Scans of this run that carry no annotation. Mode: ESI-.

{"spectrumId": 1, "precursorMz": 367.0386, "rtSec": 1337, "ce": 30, "peak_mz": [121.0294,129.9002,131.9657,203.0327,284.2679], "height": [100,14,14,46,15]}

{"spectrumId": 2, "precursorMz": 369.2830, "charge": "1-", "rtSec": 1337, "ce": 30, "peak_mz": [59.0139,99.0088,344.0916,369.2831], "height": [47,54,18,100]}

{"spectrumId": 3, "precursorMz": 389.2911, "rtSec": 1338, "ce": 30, "peak_mz": [59.0138], "height": [100]}

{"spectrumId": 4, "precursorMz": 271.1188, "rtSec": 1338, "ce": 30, "peak_mz": [91.2334,136.5398,271.1221], "height": [70,77,100]}

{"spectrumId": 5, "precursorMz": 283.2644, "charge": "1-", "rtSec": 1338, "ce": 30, "peak_mz": [283.1835,283.1990,283.2644,283.3468], "height": [1,1,100,1]}

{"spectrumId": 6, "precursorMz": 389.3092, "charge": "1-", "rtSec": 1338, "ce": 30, "peak_mz": [59.0139], "height": [100]}

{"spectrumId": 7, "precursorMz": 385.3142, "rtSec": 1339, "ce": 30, "peak_mz": [91.0225,126.8642,369.2852,385.3159], "height": [42,37,100,95]}

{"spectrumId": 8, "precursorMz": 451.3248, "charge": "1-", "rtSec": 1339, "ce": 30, "peak_mz": [59.1849,121.0296,174.7445,178.0786], "height": [9,100,8,9]}

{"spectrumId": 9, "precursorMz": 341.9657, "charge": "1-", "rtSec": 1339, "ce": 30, "peak_mz": [55.9754,61.9884,68.9960,112.9856,277.9423], "height": [8,13,13,100,9]}

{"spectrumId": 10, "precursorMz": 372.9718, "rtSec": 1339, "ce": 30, "peak_mz": [59.0140,61.9884,108.9197,127.0015,143.9920,269.9479], "height": [14,100,11,12,34,11]}

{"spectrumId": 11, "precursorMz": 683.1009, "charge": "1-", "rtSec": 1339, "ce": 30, "peak_mz": [90.0429,299.3713,329.6841,476.8187], "height": [100,82,97,94]}

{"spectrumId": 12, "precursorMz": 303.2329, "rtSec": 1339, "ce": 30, "peak_mz": [59.0139,61.9883,63.0095,121.0300,255.9619,303.2349], "height": [76,37,27,27,26,100]}

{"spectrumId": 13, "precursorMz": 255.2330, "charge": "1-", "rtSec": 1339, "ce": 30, "peak_mz": [255.1619,255.2049,255.2330,255.2872,255.3035], "height": [1,3,100,1,1]}

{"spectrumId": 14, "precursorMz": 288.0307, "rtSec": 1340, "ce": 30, "peak_mz": [59.0139,203.9731,227.9732,228.9803], "height": [100,15,16,4]}

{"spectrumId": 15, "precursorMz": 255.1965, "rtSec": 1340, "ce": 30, "peak_mz": [255.1630,255.2049,255.2330], "height": [1,2,100]}

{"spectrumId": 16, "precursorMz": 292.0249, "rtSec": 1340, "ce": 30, "peak_mz": [59.0139,61.9883,62.9845,193.1597,248.2034], "height": [30,100,11,25,46]}

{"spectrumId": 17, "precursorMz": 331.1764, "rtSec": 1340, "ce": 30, "peak_mz": [59.0139,124.9932,226.1159,331.1778], "height": [100,46,51,53]}

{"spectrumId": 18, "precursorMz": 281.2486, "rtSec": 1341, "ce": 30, "peak_mz": [116.9726,120.0761,281.2487], "height": [2,1,100]}

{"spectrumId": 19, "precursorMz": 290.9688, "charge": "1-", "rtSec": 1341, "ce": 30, "peak_mz": [59.0138,61.9884], "height": [7,100]}

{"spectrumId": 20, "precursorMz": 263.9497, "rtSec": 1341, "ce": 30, "peak_mz": [57.2436,59.0142,64.7128,65.5960,75.8620,85.6274,96.3131,190.0088,203.4581,224.6186], "height": [88,100,82,88,100,98,85,89,76,95]}

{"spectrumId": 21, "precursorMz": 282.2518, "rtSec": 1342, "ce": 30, "peak_mz": [60.9802,74.9429,81.0738,237.7581,263.8955,282.2521], "height": [7,6,6,7,6,100]}

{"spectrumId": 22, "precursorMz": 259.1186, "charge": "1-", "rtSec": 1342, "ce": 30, "peak_mz": [121.0295,199.8517,215.8946,259.1209], "height": [100,24,22,54]}

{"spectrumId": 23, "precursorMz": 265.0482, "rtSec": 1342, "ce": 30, "peak_mz": [51.9132,70.0538,121.0294,238.1245], "height": [10,10,100,9]}

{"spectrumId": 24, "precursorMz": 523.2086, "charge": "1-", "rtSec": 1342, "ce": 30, "peak_mz": [59.0139,63.8851,87.9946,90.1068,90.9722], "height": [100,30,27,26,25]}

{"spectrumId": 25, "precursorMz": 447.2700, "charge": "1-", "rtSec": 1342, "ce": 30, "peak_mz": [59.0139,220.1892,283.2651,365.2670,434.9046], "height": [58,42,79,100,39]}

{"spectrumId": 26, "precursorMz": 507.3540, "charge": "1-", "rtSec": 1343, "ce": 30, "peak_mz": [59.0138,142.1647,447.3326,488.7036], "height": [100,14,20,18]}

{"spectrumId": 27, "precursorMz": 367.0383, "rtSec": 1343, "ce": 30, "peak_mz": [95.9543,121.0295,153.1564,203.0330,211.2199,249.9553,284.2693], "height": [16,100,18,54,15,16,25]}

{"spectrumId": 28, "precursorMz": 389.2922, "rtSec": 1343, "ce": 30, "peak_mz": [59.0138], "height": [100]}

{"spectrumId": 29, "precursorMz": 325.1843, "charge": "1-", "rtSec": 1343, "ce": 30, "peak_mz": [61.9885,227.1215,242.7717,325.1828], "height": [34,27,28,100]}

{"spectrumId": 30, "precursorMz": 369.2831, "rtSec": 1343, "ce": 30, "peak_mz": [59.0140,61.9886,62.0528,99.0088,179.1610,349.0886,369.2821], "height": [39,19,15,48,14,16,100]}

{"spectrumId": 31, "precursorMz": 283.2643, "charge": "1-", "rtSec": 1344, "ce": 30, "peak_mz": [283.1832,283.2644,283.3466], "height": [1,100,1]}

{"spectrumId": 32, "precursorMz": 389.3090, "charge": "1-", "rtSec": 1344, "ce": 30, "peak_mz": [59.0138], "height": [100]}

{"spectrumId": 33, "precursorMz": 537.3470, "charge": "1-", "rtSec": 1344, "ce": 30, "peak_mz": [59.0139,61.9881,105.8512,244.7534,264.1226,301.8738,405.7032], "height": [100,55,41,37,39,37,38]}

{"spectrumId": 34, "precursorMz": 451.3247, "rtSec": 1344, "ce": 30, "peak_mz": [121.0293,124.9275,147.8176,178.0230,209.8922], "height": [100,8,8,7,7]}

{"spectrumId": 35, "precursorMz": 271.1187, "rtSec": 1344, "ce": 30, "peak_mz": [56.5042,59.0139,60.2138,73.2540], "height": [80,87,80,100]}

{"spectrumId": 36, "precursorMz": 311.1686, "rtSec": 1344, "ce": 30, "peak_mz": [83.0253,130.0413,223.2078,235.9756,245.2540,267.1970,311.1710], "height": [53,27,100,42,29,44,100]}

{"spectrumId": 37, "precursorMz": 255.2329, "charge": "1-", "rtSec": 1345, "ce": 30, "peak_mz": [255.1619,255.2330,255.2871,255.3037], "height": [1,100,1,1]}

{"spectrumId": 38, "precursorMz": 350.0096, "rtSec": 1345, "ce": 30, "peak_mz": [59.0139,61.9883,118.8541,121.0295], "height": [40,29,15,100]}

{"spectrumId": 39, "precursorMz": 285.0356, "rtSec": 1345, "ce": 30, "peak_mz": [51.9365,59.0139,101.1066,121.0294,141.0165,167.9478,203.0330,225.9768], "height": [8,31,6,100,11,6,41,12]}

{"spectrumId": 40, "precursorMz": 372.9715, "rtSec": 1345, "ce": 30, "peak_mz": [61.9883,127.0013,141.0179,143.9916,156.1216,221.2524], "height": [100,12,17,31,12,14]}

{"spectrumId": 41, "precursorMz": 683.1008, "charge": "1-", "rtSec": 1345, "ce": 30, "peak_mz": [87.1311,87.1683,178.5235,567.4352], "height": [96,99,100,100]}

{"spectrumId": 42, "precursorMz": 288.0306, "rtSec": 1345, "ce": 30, "peak_mz": [59.0139,203.9732,227.9732,228.9806], "height": [100,14,17,5]}

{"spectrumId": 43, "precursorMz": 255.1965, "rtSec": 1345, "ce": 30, "peak_mz": [255.2042,255.2329], "height": [3,100]}

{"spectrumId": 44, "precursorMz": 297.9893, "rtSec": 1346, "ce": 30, "peak_mz": [59.0138,61.9884,121.0294,212.0936,213.0966,215.0923,217.0027,253.2540], "height": [19,26,100,5,5,4,12,7]}

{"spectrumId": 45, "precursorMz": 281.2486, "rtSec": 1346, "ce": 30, "peak_mz": [116.9724,281.2487], "height": [3,100]}

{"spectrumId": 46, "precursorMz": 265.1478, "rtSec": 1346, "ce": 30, "peak_mz": [121.0293,219.7581,265.1482], "height": [100,8,33]}

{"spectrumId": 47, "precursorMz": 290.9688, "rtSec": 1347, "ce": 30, "peak_mz": [59.0138,61.9884,127.0011], "height": [7,100,4]}

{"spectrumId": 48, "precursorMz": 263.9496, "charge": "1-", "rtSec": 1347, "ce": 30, "peak_mz": [81.8417,132.1342], "height": [87,100]}

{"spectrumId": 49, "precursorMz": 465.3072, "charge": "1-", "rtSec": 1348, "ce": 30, "peak_mz": [59.0138,100.0998,357.8885,405.2878], "height": [100,11,10,35]}

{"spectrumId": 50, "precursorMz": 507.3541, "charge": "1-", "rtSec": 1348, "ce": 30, "peak_mz": [59.0138,95.0949,110.9448,302.0739], "height": [100,14,18,17]}

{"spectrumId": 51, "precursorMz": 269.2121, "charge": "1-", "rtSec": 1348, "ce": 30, "peak_mz": [96.6126,269.2125], "height": [11,100]}

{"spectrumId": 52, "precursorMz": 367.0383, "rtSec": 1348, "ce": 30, "peak_mz": [59.0139,66.9068,99.0264,121.0294,203.0331,284.2682], "height": [16,12,13,100,45,44]}

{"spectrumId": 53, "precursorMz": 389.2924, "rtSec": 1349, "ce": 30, "peak_mz": [59.0138], "height": [100]}

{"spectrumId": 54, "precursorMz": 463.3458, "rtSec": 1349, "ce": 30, "peak_mz": [59.0139,61.0421,283.2645,361.9375], "height": [40,12,100,13]}

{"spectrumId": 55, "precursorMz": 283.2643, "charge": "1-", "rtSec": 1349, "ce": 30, "peak_mz": [283.1830,283.2643,283.3293,283.3464], "height": [1,100,1,1]}

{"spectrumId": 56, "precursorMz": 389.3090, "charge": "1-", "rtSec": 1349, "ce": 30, "peak_mz": [59.0138], "height": [100]}

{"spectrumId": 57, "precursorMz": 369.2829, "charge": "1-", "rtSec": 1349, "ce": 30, "peak_mz": [59.0139,61.9882,99.0091,141.0169,287.9955,369.2837], "height": [41,20,34,23,24,100]}

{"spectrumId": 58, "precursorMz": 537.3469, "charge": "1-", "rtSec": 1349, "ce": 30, "peak_mz": [59.0140,76.5659,97.7906,122.9487,477.3360], "height": [100,60,59,54,82]}

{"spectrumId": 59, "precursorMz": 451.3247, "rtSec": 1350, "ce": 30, "peak_mz": [61.9882,63.6455,67.7387,76.3587,101.3453,121.0293,146.9659], "height": [10,9,9,8,8,100,10]}

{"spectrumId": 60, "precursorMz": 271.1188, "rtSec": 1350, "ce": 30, "peak_mz": [63.6232,82.4818,103.5561,136.3244,186.5015,271.1171], "height": [89,82,74,74,73,100]}

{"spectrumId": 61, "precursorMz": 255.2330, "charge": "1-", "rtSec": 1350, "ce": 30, "peak_mz": [255.1623,255.2050,255.2330,255.2868,255.3036], "height": [1,3,100,1,1]}

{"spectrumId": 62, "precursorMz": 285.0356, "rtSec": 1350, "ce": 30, "peak_mz": [59.0138,121.0294,203.0322,232.1907], "height": [28,100,33,7]}

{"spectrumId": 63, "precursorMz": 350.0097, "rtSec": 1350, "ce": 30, "peak_mz": [59.0139,61.9883,121.0295,255.3000,289.2923,339.3083], "height": [43,22,100,18,14,14]}

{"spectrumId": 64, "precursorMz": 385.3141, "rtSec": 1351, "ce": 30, "peak_mz": [138.0067,369.2846,385.3159], "height": [44,100,59]}

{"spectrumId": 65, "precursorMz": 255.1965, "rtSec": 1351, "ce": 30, "peak_mz": [255.2046,255.2330], "height": [3,100]}

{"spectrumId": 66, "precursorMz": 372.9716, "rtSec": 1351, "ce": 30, "peak_mz": [59.0139,61.9883,79.0064,127.0013,143.9918], "height": [29,100,14,17,25]}

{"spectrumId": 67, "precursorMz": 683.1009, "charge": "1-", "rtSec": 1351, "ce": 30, "peak_mz": [84.4631,109.2756,401.3102], "height": [100,84,97]}

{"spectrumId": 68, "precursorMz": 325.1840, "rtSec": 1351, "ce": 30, "peak_mz": [61.9885,102.8502,259.7443,325.1854], "height": [33,23,21,100]}

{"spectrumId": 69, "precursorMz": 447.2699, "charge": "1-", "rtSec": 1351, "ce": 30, "peak_mz": [141.0181,175.0867,283.2658,311.2402,365.2670], "height": [45,42,100,40,69]}

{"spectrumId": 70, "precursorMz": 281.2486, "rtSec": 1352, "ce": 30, "peak_mz": [116.9724,121.0291,281.2487], "height": [3,1,100]}

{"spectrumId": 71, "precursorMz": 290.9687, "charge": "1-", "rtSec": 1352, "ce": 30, "peak_mz": [59.0139,61.9883,127.0015], "height": [8,100,5]}

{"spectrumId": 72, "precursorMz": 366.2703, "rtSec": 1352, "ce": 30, "peak_mz": [97.9914,119.9474,121.0292,203.0338,232.0015,284.2687,331.8729], "height": [19,29,100,32,22,81,20]}

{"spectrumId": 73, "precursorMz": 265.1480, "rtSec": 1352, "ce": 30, "peak_mz": [79.8699,121.0294,223.8465,265.1490], "height": [13,100,11,47]}

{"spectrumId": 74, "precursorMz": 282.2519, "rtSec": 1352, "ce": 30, "peak_mz": [50.0745,82.7119,107.7012,109.5498,128.0246,282.2518], "height": [6,5,6,6,5,100]}

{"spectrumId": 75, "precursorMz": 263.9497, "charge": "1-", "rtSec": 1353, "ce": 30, "peak_mz": [58.5413,75.4204,100.7806,121.0296,138.3578,199.3978], "height": [96,100,87,94,93,94]}

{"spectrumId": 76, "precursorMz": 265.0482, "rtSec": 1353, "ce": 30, "peak_mz": [59.7407,67.0365,102.7700,121.0295,129.7725,249.6048], "height": [10,9,10,100,10,9]}

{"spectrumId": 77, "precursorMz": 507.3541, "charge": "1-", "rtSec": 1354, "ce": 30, "peak_mz": [59.0138,144.0652,160.4730,165.3622,447.3315], "height": [100,17,16,20,28]}

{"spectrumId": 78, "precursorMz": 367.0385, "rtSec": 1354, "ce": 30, "peak_mz": [62.0842,121.0293,203.0332,284.2704], "height": [14,100,60,24]}

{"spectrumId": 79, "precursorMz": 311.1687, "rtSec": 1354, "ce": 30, "peak_mz": [82.0848,83.0250,223.2071,267.1980,311.1705], "height": [25,42,100,40,94]}

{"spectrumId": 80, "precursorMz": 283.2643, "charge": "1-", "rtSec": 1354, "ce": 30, "peak_mz": [283.1831,283.2643,283.3472], "height": [1,100,1]}

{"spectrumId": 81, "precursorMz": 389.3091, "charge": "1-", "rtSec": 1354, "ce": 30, "peak_mz": [59.0138], "height": [100]}

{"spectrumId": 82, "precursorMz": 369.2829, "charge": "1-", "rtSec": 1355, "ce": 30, "peak_mz": [54.0616,59.0140,61.9884,99.0089,156.0600,292.0821,320.9553,369.2830], "height": [17,45,26,45,18,16,19,100]}

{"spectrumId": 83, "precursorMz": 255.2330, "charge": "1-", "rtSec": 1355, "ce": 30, "peak_mz": [255.1618,255.2047,255.2330,255.2870,255.3034], "height": [1,3,100,1,1]}

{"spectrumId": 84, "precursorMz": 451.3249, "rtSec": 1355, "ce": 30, "peak_mz": [121.0294,146.9648,229.9291,414.9631], "height": [100,12,8,8]}

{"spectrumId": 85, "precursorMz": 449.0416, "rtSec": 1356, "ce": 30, "peak_mz": [121.0297,185.1335,203.0334,266.1194], "height": [66,27,100,39]}

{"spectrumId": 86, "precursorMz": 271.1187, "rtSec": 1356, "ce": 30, "peak_mz": [59.0136,64.9716,238.8686,271.1177], "height": [68,88,77,100]}

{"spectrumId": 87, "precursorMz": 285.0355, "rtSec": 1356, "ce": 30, "peak_mz": [59.0139,68.9738,121.0295,134.9037,141.0160,203.0325,203.2488], "height": [32,5,100,5,7,37,7]}

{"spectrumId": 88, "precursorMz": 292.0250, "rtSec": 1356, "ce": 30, "peak_mz": [59.0139,61.9884,123.8394,187.1728,193.1609,248.2029,281.1344], "height": [43,100,15,14,24,53,12]}

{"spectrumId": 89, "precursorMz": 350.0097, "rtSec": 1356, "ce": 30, "peak_mz": [59.0139,61.9883,81.9781,98.9982,121.0294,146.1707,227.9636], "height": [42,21,16,15,100,14,14]}

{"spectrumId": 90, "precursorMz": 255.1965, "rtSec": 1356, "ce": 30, "peak_mz": [255.1629,255.2048,255.2329], "height": [1,2,100]}

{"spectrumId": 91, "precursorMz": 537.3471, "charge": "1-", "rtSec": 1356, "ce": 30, "peak_mz": [59.0139,115.8913,190.1038,357.0773,453.5197,477.3288], "height": [100,33,40,37,44,48]}

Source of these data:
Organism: Caenorhabditis elegans
Mass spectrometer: Thermo Orbitrap ID-X Tribrid
Material: whole worms (day 1 adults)
Genotype: osm-8(dr170) mutant
Medium: NGM plates with OP50, 51 mM NaCl
Method: negative mode lipidomics, C18
Time: day 1 adult
This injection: sample source: C.Elegans tissue
Project: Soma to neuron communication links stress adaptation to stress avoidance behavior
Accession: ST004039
